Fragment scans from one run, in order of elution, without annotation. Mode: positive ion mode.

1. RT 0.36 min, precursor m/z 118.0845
(98.9724, 12); (115.0505, 6); (118.0845, 100)

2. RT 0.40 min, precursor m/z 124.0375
(80.0506, 5); (84.9586, 6); (124.0368, 100)

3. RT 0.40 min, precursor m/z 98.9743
(97.9918, 4); (98.0582, 4); (98.9742, 100)

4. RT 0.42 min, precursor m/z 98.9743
(98.9276, 4); (98.9742, 100); (99.0276, 2); (99.0382, 4)

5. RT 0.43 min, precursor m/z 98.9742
(98.0599, 3); (98.9746, 100); (99.0414, 4)

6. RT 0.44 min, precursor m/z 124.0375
(121.0300, 6); (124.0379, 100)

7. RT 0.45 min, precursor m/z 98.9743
(96.5304, 3); (98.9734, 100)

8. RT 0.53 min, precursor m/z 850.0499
(155.9812, 8); (227.9273, 6); (232.9222, 5); (234.9573, 5); (266.9194, 6); (319.9329, 7); (342.7950, 5); (431.9405, 5); (451.9503, 5); (563.9240, 4); (563.9705, 9); (594.4282, 5); (655.9767, 11); (675.9739, 15); (721.6742, 4); (807.9221, 10); (807.9992, 100); (809.0013, 18); (850.0444, 34)

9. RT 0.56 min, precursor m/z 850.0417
(173.0040, 4); (245.9096, 7); (245.9305, 4); (254.9665, 4); (403.9662, 5); (441.9778, 4); (451.9565, 4); (467.9578, 4); (474.3185, 6); (563.9620, 6); (573.2571, 4); (575.9745, 5); (583.9771, 8); (599.3663, 6); (675.9872, 4); (676.9758, 6); (695.9931, 8); (807.9171, 9); (808.0062, 100); (808.9106, 5); (809.0038, 29); (850.0519, 43)

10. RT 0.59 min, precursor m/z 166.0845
(84.9641, 4); (120.0790, 100); (121.0830, 13); (123.0429, 8); (124.0749, 6); (137.0045, 6); (147.0432, 8); (148.0736, 5); (166.0824, 29)

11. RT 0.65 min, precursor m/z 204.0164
(85.0085, 10); (98.9716, 100); (102.9693, 7); (111.0423, 5); (116.9829, 26); (119.9839, 13); (124.0401, 6); (134.9715, 7); (135.0014, 26); (139.9973, 18); (142.9533, 6); (143.9917, 7); (144.9809, 23); (150.9639, 6); (156.9696, 8); (158.0122, 20); (158.9735, 23); (158.9932, 40); (159.9761, 9); (161.0046, 16); (161.0290, 6); (162.0238, 6); (162.9932, 26); (175.9837, 8); (176.0225, 9); (176.9814, 24); (177.0063, 77); (177.9733, 6); (179.9790, 8); (186.9993, 7); (187.1399, 8); (194.9881, 6); (195.0148, 46)

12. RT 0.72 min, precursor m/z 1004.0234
(84.0811, 10); (146.0376, 10); (175.1079, 12); (226.0752, 8); (296.0884, 12); (508.8647, 19); (514.8122, 8); (625.1951, 8); (646.3728, 8); (726.8466, 6); (728.8026, 9); (733.9262, 5); (740.7379, 8); (740.9001, 8); (745.0233, 13); (751.6990, 6); (800.9520, 7); (802.2513, 6); (824.9683, 7); (836.6946, 7); (857.4420, 11); (858.9526, 11); (868.7716, 7); (868.9266, 6); (879.3651, 9); (885.8715, 6); (904.4592, 5); (921.9888, 6); (943.9930, 100); (944.9867, 38); (946.3033, 8); (947.6525, 5); (983.8161, 7)

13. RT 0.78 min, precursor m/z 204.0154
(84.9588, 7); (98.9381, 9); (98.9737, 100); (99.1364, 7); (116.9819, 26); (119.0173, 9); (121.9711, 12); (125.9852, 8); (126.9616, 8); (132.9564, 19); (134.9946, 12); (138.9465, 9); (140.0023, 18); (142.9509, 16); (144.0300, 7); (144.9766, 13); (145.0082, 9); (149.9867, 7); (157.9795, 8); (158.0031, 13); (158.9704, 14); (158.9964, 44); (161.0302, 8); (162.9913, 18); (163.0211, 7); (176.9847, 35); (177.0108, 23); (180.0105, 11); (181.0015, 10); (183.0184, 7); (185.9703, 9); (187.1085, 8); (187.9746, 7); (188.0200, 9); (195.0167, 39); (199.0082, 7)

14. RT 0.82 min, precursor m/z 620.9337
(97.0317, 21); (136.0609, 43); (249.9497, 31); (268.8397, 24); (285.9552, 19); (287.9513, 45); (288.9465, 23); (289.9410, 47); (292.9213, 23); (313.9403, 24); (331.9545, 19); (333.9418, 25); (334.9921, 21); (350.9272, 20); (355.1884, 24); (356.8624, 20); (356.9706, 26); (384.8965, 23); (393.9677, 29); (399.9808, 19); (401.7423, 19); (411.9793, 29); (413.9328, 21); (416.4378, 25); (423.8483, 19); (424.8477, 24); (427.3065, 29); (430.8652, 18); (447.9219, 24); (502.5068, 20); (541.8110, 28); (542.8781, 29); (558.0174, 24); (560.9238, 100); (580.8318, 19); (620.9424, 51)

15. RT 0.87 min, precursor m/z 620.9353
(135.0011, 22); (136.0583, 68); (189.9615, 24); (204.9492, 31); (235.2654, 25); (245.9347, 21); (252.9816, 30); (266.9200, 21); (267.9492, 30); (285.9583, 44); (287.9529, 27); (288.8246, 22); (295.1966, 38); (312.8361, 24); (314.8457, 25); (330.8508, 25); (348.8716, 34); (349.9173, 31); (350.9774, 31); (354.9578, 26); (357.9329, 36); (370.9519, 26); (411.8343, 34); (443.8981, 22); (461.8230, 23); (464.8968, 25); (481.4956, 39); (491.0703, 23); (499.2891, 27); (539.9899, 34); (540.0171, 25); (558.0073, 81); (560.9102, 85); (576.9073, 23); (578.9311, 61); (620.9293, 100)

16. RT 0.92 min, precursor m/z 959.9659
(112.0555, 4); (136.0618, 5); (247.9331, 2); (299.0657, 5); (301.8562, 3); (321.9278, 4); (362.9773, 6); (499.9603, 5); (512.7275, 5); (552.7695, 3); (624.6310, 3); (663.0517, 5); (664.8729, 4); (666.1942, 4); (674.8546, 4); (681.3065, 4); (687.7661, 6); (691.9478, 5); (694.8776, 5); (701.6782, 6); (713.9484, 4); (738.7170, 5); (803.3857, 4); (805.9550, 7); (901.0234, 5); (922.0139, 9); (957.9822, 18); (959.9692, 100)

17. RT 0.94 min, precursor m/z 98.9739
(98.9740, 100)

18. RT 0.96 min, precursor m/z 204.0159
(84.9593, 9); (98.9736, 100); (116.9849, 23); (119.0202, 8); (125.9845, 7); (132.9544, 7); (140.0036, 25); (142.9554, 10); (143.0313, 10); (143.9949, 15); (144.0368, 13); (144.9818, 27); (145.0066, 17); (156.9756, 12); (157.0130, 7); (157.9728, 9); (157.9948, 10); (158.9751, 13); (158.9966, 39); (161.9661, 10); (163.0183, 47); (163.9734, 9); (169.0822, 11); (169.1219, 8); (173.9696, 9); (176.9818, 20); (177.0021, 30); (177.9848, 8); (185.1164, 7); (186.0465, 8); (195.0176, 12); (195.0463, 4)

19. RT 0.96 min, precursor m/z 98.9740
(93.1111, 2); (94.3662, 2); (98.9739, 100)

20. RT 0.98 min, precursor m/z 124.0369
(80.0501, 6); (124.0383, 100)

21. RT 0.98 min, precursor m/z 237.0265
(98.9736, 100); (116.9851, 20); (127.1178, 12); (132.9496, 16); (133.9588, 7); (134.9579, 6); (142.9680, 12); (149.0130, 10); (151.1124, 12); (151.9750, 14); (153.9742, 6); (158.9929, 70); (159.9986, 10); (160.8616, 10); (165.9673, 7); (174.9604, 10); (175.9737, 23); (177.0016, 79); (178.9928, 10); (180.9183, 8); (190.9924, 8); (192.0045, 14); (194.9843, 10); (195.0170, 67); (212.0558, 8); (214.9266, 5); (217.9570, 10); (219.0138, 19); (219.9667, 17); (221.1450, 16); (229.8659, 11); (237.0290, 23)

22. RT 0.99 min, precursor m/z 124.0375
(80.0478, 5); (124.0373, 100)

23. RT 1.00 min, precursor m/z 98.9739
(97.9892, 1); (98.0586, 4); (98.9503, 3); (98.9737, 100)

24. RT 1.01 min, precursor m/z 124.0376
(119.0158, 5); (124.0363, 100)

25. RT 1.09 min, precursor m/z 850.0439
(83.0192, 4); (227.9249, 7); (267.9883, 4); (287.9924, 5); (329.1252, 4); (329.9571, 4); (481.9897, 4); (622.8412, 6); (657.2688, 4); (675.9701, 6); (677.9741, 5); (696.0159, 5); (739.3306, 4); (798.5126, 5); (807.7189, 4); (807.8672, 5); (807.9996, 100); (809.0128, 23); (850.0504, 59)

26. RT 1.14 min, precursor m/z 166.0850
(120.0790, 100); (121.0807, 6); (166.0844, 67)

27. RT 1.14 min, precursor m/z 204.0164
(84.9590, 22); (98.9097, 12); (98.9712, 36); (102.9637, 7); (116.9845, 18); (119.0168, 10); (131.9577, 7); (137.0280, 11); (143.0026, 6); (143.9952, 9); (145.0087, 10); (147.0806, 7); (148.9673, 13); (149.1295, 17); (150.9687, 18); (158.9946, 100); (161.0271, 11); (161.9626, 9); (161.9861, 14); (163.0164, 50); (163.9647, 7); (174.9846, 14); (175.9953, 5); (176.9504, 5); (177.0024, 89); (181.0292, 18); (187.0794, 11); (187.1373, 18); (193.0556, 8); (195.0140, 22); (196.9359, 9); (199.0083, 17); (202.0788, 13)

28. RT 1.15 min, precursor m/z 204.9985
(84.9587, 19); (98.9737, 100); (99.9772, 6); (100.9692, 8); (101.9485, 10); (102.9665, 7); (116.9832, 25); (117.9896, 10); (123.9642, 8); (133.9624, 11); (134.9965, 12); (140.9647, 18); (143.9962, 5); (144.1519, 6); (144.9751, 9); (145.0111, 9); (157.8259, 11); (158.0132, 10); (158.9728, 20); (158.9962, 38); (159.9680, 11); (162.9684, 8); (162.9921, 14); (165.0120, 8); (173.0601, 7); (175.9865, 8); (176.9576, 9); (176.9798, 42); (177.0075, 62); (179.0406, 6); (181.0012, 24); (181.0267, 16); (182.9832, 11); (183.0335, 12); (195.0149, 36); (198.9821, 9)

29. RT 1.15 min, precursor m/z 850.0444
(136.0076, 5); (173.9877, 5); (175.9879, 12); (230.9209, 9); (274.9830, 7); (281.7709, 6); (310.9477, 5); (541.8267, 4); (543.8648, 6); (543.9600, 7); (563.9670, 7); (657.8818, 4); (662.6397, 5); (673.9789, 5); (675.9808, 17); (676.9966, 4); (697.1585, 5); (703.6808, 6); (704.4061, 6); (808.0056, 100); (808.9927, 18); (809.4576, 7); (809.9850, 5); (850.0569, 37)

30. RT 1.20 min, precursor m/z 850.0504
(114.0233, 5); (155.9821, 4); (228.9146, 5); (233.9761, 5); (236.9590, 5); (289.0045, 5); (431.9413, 5); (464.8399, 6); (563.9842, 7); (581.2792, 4); (611.4616, 4); (635.9590, 4); (675.9818, 10); (676.9936, 5); (694.2834, 7); (732.7953, 5); (776.4135, 4); (807.8060, 5); (807.9391, 7); (808.0038, 100); (808.9997, 24); (850.0381, 37)

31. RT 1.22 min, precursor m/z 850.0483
(165.9449, 4); (310.3549, 4); (429.9430, 5); (471.9576, 4); (502.1188, 5); (532.8810, 5); (563.9678, 5); (593.9645, 4); (610.7352, 4); (611.3530, 4); (675.9751, 5); (676.9736, 8); (807.8623, 5); (808.0002, 100); (809.0042, 20); (850.0478, 58)

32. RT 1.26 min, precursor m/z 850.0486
(227.9257, 4); (245.9391, 4); (246.9209, 5); (247.9304, 5); (258.9559, 4); (486.2204, 6); (635.9576, 5); (675.9738, 18); (808.0007, 100); (809.0016, 12); (850.0469, 35)

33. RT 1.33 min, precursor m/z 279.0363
(98.9743, 100); (99.9777, 6); (116.9882, 12); (130.9992, 6); (132.9550, 8); (135.0818, 7); (142.0303, 8); (157.0488, 12); (157.9750, 7); (158.9959, 25); (170.9688, 6); (176.9305, 9); (177.0056, 79); (178.0001, 8); (178.9834, 7); (188.9740, 6); (195.0134, 20); (195.1105, 6); (197.0260, 10); (218.9625, 6); (237.0273, 24); (255.0352, 7); (260.8551, 5); (263.2327, 6); (269.9947, 9); (277.2096, 6)

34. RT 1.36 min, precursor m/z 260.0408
(98.9735, 83); (116.9845, 11); (139.9998, 45); (158.0057, 11); (158.8867, 15); (158.9945, 24); (159.9679, 8); (159.9916, 11); (174.9818, 8); (175.9869, 16); (177.0044, 100); (177.2311, 11); (178.0054, 6); (182.9147, 10); (195.0181, 38); (196.0204, 8); (199.0057, 7); (200.0210, 23); (218.0183, 9); (218.9747, 11); (219.0125, 8); (220.8110, 8); (220.9291, 9); (236.9968, 8); (237.0272, 30); (239.0343, 12); (244.8880, 10)

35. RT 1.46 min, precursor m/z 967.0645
(161.9557, 7); (424.9210, 4); (452.9286, 7); (482.8466, 9); (493.0490, 7); (519.5077, 5); (532.8469, 5); (545.9537, 5); (559.8024, 9); (564.6214, 5); (566.0200, 5); (594.9800, 11); (622.2465, 7); (646.7723, 5); (655.5975, 7); (677.9837, 5); (691.8474, 8); (697.8396, 9); (723.3331, 6); (732.8302, 8); (738.6478, 8); (761.7719, 6); (789.9873, 11); (844.7810, 6); (922.0101, 100); (923.0046, 15)

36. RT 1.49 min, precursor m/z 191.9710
(96.0884, 10); (98.9786, 9); (100.9655, 12); (128.9828, 11); (132.9558, 100); (135.1444, 15); (142.9542, 8); (143.9569, 10); (144.9538, 22); (144.9771, 9); (147.9843, 13); (148.9758, 11); (149.9485, 9); (150.9684, 33); (155.9721, 8); (156.9576, 10); (158.9340, 8); (160.0172, 5); (161.8737, 9); (162.9870, 19); (170.9684, 6); (173.9543, 7); (174.9642, 8); (177.9351, 10); (178.9213, 7); (180.9990, 9)

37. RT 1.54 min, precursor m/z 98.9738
(98.0591, 3); (98.8846, 3); (98.9741, 100); (99.0402, 3); (99.0766, 2); (99.1193, 2)

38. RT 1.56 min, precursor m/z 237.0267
(93.0659, 6); (98.9738, 46); (99.0393, 10); (105.0311, 10); (116.9826, 15); (128.0209, 12); (134.9567, 7); (141.0576, 6); (145.0086, 5); (152.9716, 7); (155.9734, 19); (158.9940, 35); (171.9875, 8); (173.0105, 9); (176.9846, 5); (177.0076, 100); (178.9858, 8); (184.9971, 7); (191.0202, 8); (192.9721, 7); (193.0329, 7); (195.0179, 57); (196.9522, 5); (207.0203, 6); (210.0462, 6); (213.0320, 7); (218.1864, 6); (219.0106, 13)

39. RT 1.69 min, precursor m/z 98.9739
(98.6672, 1); (98.9739, 100); (99.0473, 1)

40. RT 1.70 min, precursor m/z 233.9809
(98.9763, 26); (100.9872, 16); (114.9416, 12); (126.9784, 14); (128.9839, 14); (130.9613, 9); (132.9564, 59); (140.9958, 10); (149.0000, 10); (149.9407, 18); (150.9697, 60); (151.1405, 13); (152.9098, 10); (158.9802, 11); (160.9639, 11); (173.0770, 17); (173.9653, 12); (174.0293, 6); (174.9673, 100); (186.9308, 11); (190.9791, 7); (191.9487, 10); (191.9770, 11); (192.9523, 29); (192.9773, 35); (192.9983, 14); (207.0123, 11); (209.9653, 11); (209.9842, 24); (228.9460, 11)

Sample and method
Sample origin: Mus musculus
MS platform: maXis
Sample: health: autism spectrum disorder model
Title: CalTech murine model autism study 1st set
